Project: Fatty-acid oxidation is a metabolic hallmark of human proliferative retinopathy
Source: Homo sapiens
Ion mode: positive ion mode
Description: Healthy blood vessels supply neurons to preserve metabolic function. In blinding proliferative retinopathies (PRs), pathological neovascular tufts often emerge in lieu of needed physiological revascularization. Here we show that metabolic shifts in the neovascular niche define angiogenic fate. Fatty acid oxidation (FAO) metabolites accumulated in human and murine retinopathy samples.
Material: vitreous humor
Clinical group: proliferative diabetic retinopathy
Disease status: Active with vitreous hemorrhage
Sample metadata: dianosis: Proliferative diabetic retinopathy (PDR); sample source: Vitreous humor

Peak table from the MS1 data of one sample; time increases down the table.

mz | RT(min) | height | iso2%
189.076 | 2.75 | 9.1e5 | -
129.055 | 2.75 | 6.2e5 | -
251.185 | 2.76 | 3.1e5 | -
165.076 | 2.76 | 2.4e5 | -
171.065 | 2.76 | 2.2e5 | -
167.037 | 2.76 | 1.5e5 | -
165.021 | 2.76 | 1.3e5 | -
237.042 | 2.76 | 9.5e4 | -
207.059 | 2.77 | 1.0e6 | 4
123.079 | 2.77 | 7.9e5 | -
85.076 | 2.77 | 4.0e5 | -
81.045 | 2.77 | 3.8e5 | -
266.102 | 2.77 | 2.1e5 | -
282.082 | 2.79 | 1.6e6 | -
265.055 | 2.79 | 2.4e5 | -
179.128 | 2.79 | 1.2e5 | -
117.091 | 2.81 | 2.2e5 | -
496.421 | 2.81 | 1.6e5 | -
193.143 | 2.82 | 3.8e5 | -
234.097 | 2.83 | 3.0e5 | -
156.102 | 2.85 | 1.6e5 | -
188.074 | 2.87 | 1.1e5 | -
127.039 | 2.88 | 2.4e5 | -
245.095 | 2.88 | 1.6e5 | -
340.106 | 2.88 | 1.1e5 | -
234.134 | 2.89 | 1.1e5 | -
181.097 | 2.93 | 9.9e4 | -
85.076 | 2.94 | 6.8e5 | -
123.079 | 2.94 | 5.8e5 | -
197.988 | 2.94 | 4.0e5 | -
200.988 | 2.94 | 3.1e5 | -
110.071 | 2.94 | 9.9e4 | -
301.004 | 2.95 | 3.1e5 | -
259.093 | 2.95 | 2.9e5 | -
152.005 | 2.95 | 2.7e5 | -
123.080 | 2.95 | 1.6e5 | -
228.983 | 2.95 | 1.1e5 | -
127.050 | 2.95 | 1.5e6 | -
206.085 | 2.95 | 1.2e5 | -
120.011 | 2.96 | 5.5e5 | -
295.048 | 2.96 | 5.4e5 | -
271.242 | 2.96 | 1.7e5 | -
152.009 | 2.96 | 1.7e5 | -
385.086 | 2.97 | 1.8e5 | -
218.102 | 2.98 | 1.2e5 | -
199.063 | 2.99 | 4.1e5 | -
200.037 | 2.99 | 2.1e5 | -
468.390 | 2.99 | 1.0e5 | -
384.082 | 3.00 | 1.1e6 | -
181.053 | 3.00 | 9.2e5 | -
192.032 | 3.00 | 4.8e5 | -
158.118 | 3.00 | 1.8e5 | -
224.026 | 3.00 | 1.0e5 | -
204.123 | 3.01 | 1.2e5 | -
214.085 | 3.02 | 9.9e4 | -
372.129 | 3.03 | 1.2e6 | -
153.003 | 3.03 | 1.8e5 | -
195.032 | 3.03 | 1.1e5 | -
143.034 | 3.03 | 1.0e5 | -
173.044 | 3.04 | 1.5e5 | -
191.055 | 3.04 | 1.5e5 | -
224.030 | 3.05 | 1.4e5 | -
124.043 | 3.05 | 1.0e5 | -
353.214 | 3.05 | 9.5e4 | -
277.118 | 3.06 | 4.5e5 | -
197.128 | 3.06 | 3.6e5 | -
504.207 | 3.06 | 1.3e5 | -
85.076 | 3.08 | 3.4e5 | -
165.112 | 3.10 | 1.3e5 | -
90.055 | 3.12 | 1.9e5 | -
184.097 | 3.13 | 2.9e5 | -
202.107 | 3.14 | 8.0e5 | -
200.092 | 3.14 | 4.6e5 | -
211.144 | 3.15 | 4.0e5 | -
220.123 | 3.15 | 1.6e5 | -
344.134 | 3.15 | 1.3e5 | -
156.065 | 3.15 | 1.2e5 | -
332.134 | 3.15 | 1.0e5 | -
123.079 | 3.18 | 6.4e5 | -
85.076 | 3.18 | 5.8e5 | -
214.084 | 3.18 | 1.2e5 | -
245.077 | 3.19 | 1.1e6 | -
114.032 | 3.19 | 1.2e5 | -
259.189 | 3.21 | 6.8e5 | -
133.049 | 3.22 | 2.8e5 | -
88.039 | 3.22 | 1.4e5 | -
132.102 | 3.22 | 9.9e4 | -
246.080 | 3.22 | 9.7e4 | -
154.061 | 3.23 | 1.1e5 | -
194.102 | 3.23 | 1.1e5 | -
130.050 | 3.24 | 3.6e5 | -
128.071 | 3.24 | 1.3e5 | -
216.147 | 3.25 | 1.5e5 | -
251.103 | 3.25 | 1.4e5 | -
153.003 | 3.25 | 9.6e4 | -
150.068 | 3.26 | 6.4e5 | 34
194.048 | 3.26 | 5.2e5 | -
114.055 | 3.26 | 3.0e5 | -
144.102 | 3.26 | 2.3e5 | -
166.053 | 3.26 | 1.3e5 | -
190.107 | 3.26 | 1.3e5 | -
113.037 | 3.28 | 1.2e5 | -
143.959 | 3.29 | 1.2e5 | -
299.269 | 3.29 | 1.1e5 | -
85.076 | 3.29 | 3.2e5 | -
123.080 | 3.29 | 2.5e5 | -
318.135 | 3.31 | 1.5e5 | -
224.092 | 3.32 | 2.3e5 | -
174.136 | 3.33 | 2.3e5 | -
153.127 | 3.33 | 2.1e5 | -
123.080 | 3.33 | 1.3e5 | -
178.086 | 3.33 | 1.1e5 | -
130.086 | 3.35 | 5.8e5 | -
142.025 | 3.40 | 7.0e5 | -
182.081 | 3.40 | 1.5e5 | -
123.080 | 3.40 | 1.1e5 | -
111.020 | 3.41 | 4.6e5 | -
140.996 | 3.41 | 1.6e5 | -
136.076 | 3.41 | 1.3e5 | -
184.985 | 3.43 | 5.1e5 | -
167.056 | 3.43 | 3.1e5 | -
159.046 | 3.44 | 1.2e5 | -
186.981 | 3.45 | 2.0e5 | -
142.086 | 3.45 | 1.4e5 | -
370.078 | 3.45 | 1.4e5 | -
399.022 | 3.46 | 1.5e5 | -
174.957 | 3.46 | 1.2e5 | -
141.983 | 3.46 | 9.7e4 | -
266.104 | 3.47 | 1.4e6 | -
100.076 | 3.47 | 1.3e6 | -
166.086 | 3.47 | 1.5e5 | -
540.447 | 3.47 | 1.5e5 | -
118.086 | 3.48 | 4.0e5 | -
139.988 | 3.48 | 2.6e5 | -
249.078 | 3.48 | 1.6e5 | -
120.081 | 3.48 | 1.5e5 | -
99.512 | 3.48 | 1.3e5 | -
368.087 | 3.49 | 3.2e5 | -
112.018 | 3.49 | 1.9e5 | -
72.081 | 3.49 | 1.7e5 | -
238.107 | 3.49 | 7.1e5 | -
192.102 | 3.49 | 2.9e5 | -
272.060 | 3.49 | 2.2e5 | -
160.097 | 3.50 | 3.1e5 | -
123.080 | 3.50 | 2.5e5 | -
237.023 | 3.50 | 1.1e5 | -
229.191 | 3.50 | 9.4e4 | -
208.064 | 3.51 | 3.7e5 | -
144.065 | 3.51 | 3.5e5 | -
265.108 | 3.51 | 3.2e5 | -
192.069 | 3.52 | 9.7e4 | -
161.092 | 3.53 | 9.8e4 | -
86.060 | 3.55 | 1.4e6 | -
231.067 | 3.56 | 1.8e5 | -
146.081 | 3.56 | 6.6e5 | -
208.097 | 3.58 | 1.8e5 | -
345.110 | 3.59 | 6.0e5 | -
197.067 | 3.59 | 1.5e5 | -
254.102 | 3.60 | 5.2e5 | -
211.071 | 3.61 | 4.8e5 | -
344.114 | 3.61 | 1.6e5 | -
351.066 | 3.62 | 1.7e5 | -
269.074 | 3.62 | 1.5e5 | -
74.060 | 3.63 | 1.1e6 | -
116.045 | 3.63 | 4.5e5 | -
156.077 | 3.63 | 2.4e5 | -
114.091 | 3.63 | 1.5e6 | -
229.082 | 3.63 | 8.6e5 | -
133.049 | 3.63 | 7.7e5 | -
159.051 | 3.63 | 6.3e5 | -
114.055 | 3.63 | 5.7e5 | -
172.097 | 3.63 | 2.1e5 | -
72.044 | 3.63 | 1.0e5 | -
156.102 | 3.64 | 2.5e5 | -
181.061 | 3.64 | 1.8e5 | -
188.092 | 3.64 | 1.3e5 | -
324.146 | 3.67 | 4.9e5 | -
323.150 | 3.67 | 1.3e5 | -
214.084 | 3.67 | 1.1e5 | -
208.099 | 3.68 | 2.1e5 | -
112.076 | 3.69 | 1.6e5 | -
230.085 | 3.69 | 9.9e4 | -
137.046 | 3.71 | 1.6e5 | -
157.061 | 3.74 | 3.4e5 | -
97.028 | 3.74 | 3.1e5 | -
197.128 | 3.74 | 1.9e5 | -
132.102 | 3.75 | 1.2e5 | -
330.102 | 3.76 | 1.1e5 | -
207.032 | 3.76 | 9.2e4 | -
129.066 | 3.77 | 4.1e5 | -
123.080 | 3.77 | 1.1e5 | -
482.405 | 3.77 | 1.6e5 | -
147.076 | 3.78 | 1.4e5 | -
116.071 | 3.80 | 3.3e5 | -
341.305 | 3.81 | 1.0e5 | -
153.041 | 3.83 | 7.9e5 | -
227.077 | 3.83 | 1.1e5 | -
302.123 | 3.84 | 9.8e4 | -
310.092 | 3.84 | 1.3e5 | -
213.160 | 3.84 | 9.3e4 | -
